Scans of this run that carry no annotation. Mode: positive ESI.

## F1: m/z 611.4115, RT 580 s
104.105 (94); 184.069 (205); 185.074 (51); 362.815 (53); 608.457 (86); 609.392 (40); 611.411 (999)

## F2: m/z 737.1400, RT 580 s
184.069 (63); 226.945 (178); 302.163 (45); 311.256 (44); 534.305 (48); 597.478 (220); 598.469 (104); 734.471 (78); 735.498 (58); 737.137 (999)

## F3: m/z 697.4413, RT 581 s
158.958 (99); 184.069 (999); 226.948 (176); 255.229 (147); 269.241 (63); 283.257 (54); 326.301 (50); 540.782 (46); 630.427 (49); 673.440 (107); 673.759 (144); 674.101 (95); 678.107 (57); 678.444 (40); 679.921 (43); 694.442 (53); 695.448 (67); 697.438 (348)

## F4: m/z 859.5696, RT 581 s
184.071 (37); 207.989 (41); 524.811 (37); 588.724 (39); 856.492 (39); 859.571 (999)

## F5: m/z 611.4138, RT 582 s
184.068 (225); 608.444 (58); 609.452 (66); 611.411 (999)

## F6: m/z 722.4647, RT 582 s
90.974 (45); 146.979 (57); 158.960 (41); 184.068 (149); 226.949 (113); 243.936 (47); 409.263 (43); 540.461 (202); 541.471 (108); 587.534 (36); 664.457 (261); 665.456 (113); 719.460 (52); 719.772 (36); 720.455 (70); 722.464 (999)

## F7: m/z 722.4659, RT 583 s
146.977 (109); 158.958 (74); 184.066 (175); 226.945 (103); 540.465 (246); 541.463 (106); 542.469 (42); 664.451 (302); 665.455 (127); 719.446 (44); 722.460 (999)

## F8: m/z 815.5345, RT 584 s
117.086 (34); 158.960 (22); 175.133 (24); 184.071 (125); 207.996 (23); 226.948 (42); 627.517 (30); 637.466 (23); 750.492 (29); 761.458 (30); 786.515 (28); 790.838 (26); 813.497 (36); 815.541 (999)

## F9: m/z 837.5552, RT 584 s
207.993 (45); 226.945 (211); 294.929 (45); 362.919 (63); 430.901 (93); 555.726 (31); 655.551 (27); 678.718 (27); 815.188 (35); 815.525 (35); 834.465 (27); 834.567 (31); 834.876 (26); 837.555 (999)

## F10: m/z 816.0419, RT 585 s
184.068 (86); 207.996 (33); 761.446 (13); 790.508 (28); 812.510 (14); 813.507 (13); 816.045 (999)

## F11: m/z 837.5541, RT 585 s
184.068 (90); 226.945 (281); 294.929 (47); 362.916 (146); 430.898 (66); 651.523 (42); 779.462 (35); 814.848 (52); 815.182 (42); 815.518 (48); 834.501 (36); 837.556 (999)

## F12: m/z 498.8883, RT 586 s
90.975 (607); 158.960 (999); 184.886 (55); 226.944 (579); 252.874 (55); 300.879 (74); 322.858 (141); 497.367 (61)

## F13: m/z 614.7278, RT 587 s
158.962 (64); 362.815 (70); 611.409 (147); 611.912 (91); 612.380 (37); 612.415 (91); 612.894 (36); 614.729 (999)

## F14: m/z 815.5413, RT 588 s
184.068 (31); 207.995 (21); 563.357 (11); 621.392 (8); 629.540 (9); 635.446 (8); 673.511 (14); 679.456 (10); 790.167 (9); 790.516 (11); 812.492 (8); 815.542 (999)

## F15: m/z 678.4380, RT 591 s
158.959 (50); 226.948 (42); 390.838 (30); 658.751 (44); 675.405 (96); 675.516 (46); 675.933 (34); 676.407 (48); 678.437 (999)

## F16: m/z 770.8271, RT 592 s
158.961 (171); 184.069 (530); 226.945 (999); 227.951 (57); 294.932 (84); 362.918 (203); 385.265 (102); 388.246 (71); 430.905 (126); 770.827 (632)

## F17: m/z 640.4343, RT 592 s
90.974 (39); 158.962 (47); 226.947 (51); 322.856 (52); 362.842 (37); 390.841 (72); 430.827 (48); 458.832 (54); 480.810 (41); 614.729 (60); 615.061 (42); 615.405 (38); 638.734 (166); 640.427 (999)

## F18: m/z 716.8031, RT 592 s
95.083 (61); 109.099 (63); 158.960 (67); 184.067 (86); 226.944 (186); 237.211 (101); 243.928 (55); 283.257 (122); 306.271 (93); 308.894 (55); 311.253 (67); 330.882 (156); 398.868 (206); 420.851 (91); 466.855 (109); 534.845 (51); 573.473 (999); 574.479 (484); 575.483 (81); 576.485 (59); 692.780 (341); 693.110 (205); 693.440 (166); 697.781 (51); 713.130 (104); 713.409 (58); 714.474 (118)

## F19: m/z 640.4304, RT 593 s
90.971 (34); 158.961 (45); 216.912 (31); 226.945 (49); 311.293 (39); 322.853 (34); 362.845 (48); 390.843 (88); 430.839 (64); 458.827 (63); 480.811 (29); 614.732 (55); 615.060 (62); 638.742 (157); 640.430 (999)

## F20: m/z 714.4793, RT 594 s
227.195 (104); 255.226 (951); 256.228 (161); 283.256 (999); 284.258 (227); 311.285 (78); 312.283 (340); 313.285 (91); 340.313 (320); 341.317 (74); 352.274 (78); 380.306 (89); 573.472 (150); 574.478 (54); 590.496 (100); 591.500 (51); 693.116 (55); 712.119 (49); 712.459 (116); 712.790 (57); 714.480 (891)

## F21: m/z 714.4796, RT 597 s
158.958 (45); 164.916 (52); 226.943 (50); 227.193 (61); 255.225 (999); 256.229 (155); 283.256 (760); 284.259 (199); 285.265 (43); 311.289 (70); 312.283 (356); 313.285 (77); 340.314 (288); 341.312 (41); 352.274 (118); 380.308 (51); 420.847 (55); 460.260 (41); 573.474 (264); 574.477 (67); 590.499 (89); 712.127 (201); 712.461 (202); 712.793 (169); 714.477 (868)

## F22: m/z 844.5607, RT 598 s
184.069 (57); 226.945 (38); 548.807 (37); 758.467 (20); 785.455 (26); 819.533 (21); 819.862 (43); 820.197 (36); 844.563 (999)

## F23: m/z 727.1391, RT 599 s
158.960 (65); 184.069 (182); 216.912 (53); 226.941 (60); 320.856 (138); 390.841 (50); 525.350 (84); 540.456 (84); 664.450 (55); 723.550 (279); 724.454 (58); 724.546 (126); 725.491 (53); 727.133 (999)

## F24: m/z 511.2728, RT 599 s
90.975 (79); 142.936 (999); 158.960 (109); 226.945 (50); 240.913 (70); 492.525 (63)

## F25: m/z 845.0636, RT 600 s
184.069 (35); 226.947 (33); 480.811 (16); 505.319 (19); 563.361 (16); 819.526 (22); 819.863 (34); 820.192 (22); 843.553 (49); 845.064 (999)

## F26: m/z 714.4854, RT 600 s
142.934 (59); 158.960 (59); 164.915 (218); 184.065 (49); 226.944 (70); 232.905 (259); 255.227 (200); 263.233 (46); 283.254 (142); 306.274 (72); 312.279 (84); 330.878 (70); 348.886 (101); 398.864 (103); 420.844 (55); 466.847 (78); 490.805 (62); 573.471 (615); 574.473 (257); 711.445 (55); 711.984 (60); 712.129 (803); 712.339 (47); 712.399 (63); 712.461 (999); 712.542 (56); 712.705 (53); 712.794 (785)

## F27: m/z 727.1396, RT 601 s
184.069 (157); 226.945 (79); 388.842 (65); 390.846 (81); 430.829 (51); 540.457 (62); 664.454 (49); 723.455 (57); 724.527 (52); 727.132 (999)

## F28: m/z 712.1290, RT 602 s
158.960 (75); 164.917 (95); 184.068 (66); 216.915 (72); 226.947 (67); 232.902 (98); 243.929 (58); 255.224 (64); 265.958 (64); 330.882 (87); 528.461 (67); 573.475 (573); 574.480 (142); 652.454 (60); 708.443 (56); 709.761 (63); 712.126 (999)

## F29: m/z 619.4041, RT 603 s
142.936 (49); 164.914 (85); 226.945 (64); 289.932 (37); 291.930 (45); 300.871 (33); 331.951 (70); 351.956 (40); 393.962 (126); 395.960 (49); 413.967 (58); 415.963 (105); 455.974 (76); 475.981 (163); 477.976 (201); 478.982 (52); 539.994 (675); 540.993 (56); 557.999 (273); 602.002 (47); 616.629 (46); 617.448 (36); 619.403 (999)

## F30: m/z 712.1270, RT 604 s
164.914 (102); 216.917 (48); 226.946 (125); 466.852 (51); 528.460 (46); 573.474 (239); 574.470 (130); 712.128 (999)

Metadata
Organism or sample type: Mus musculus
Instrument: impact
Study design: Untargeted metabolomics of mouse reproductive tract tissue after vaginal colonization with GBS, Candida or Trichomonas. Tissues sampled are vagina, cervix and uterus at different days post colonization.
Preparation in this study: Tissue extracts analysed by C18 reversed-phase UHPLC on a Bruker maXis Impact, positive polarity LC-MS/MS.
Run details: method: C18 RP-UHPLC positive maXis Impact; treatment: Candida colonization; material: vagina
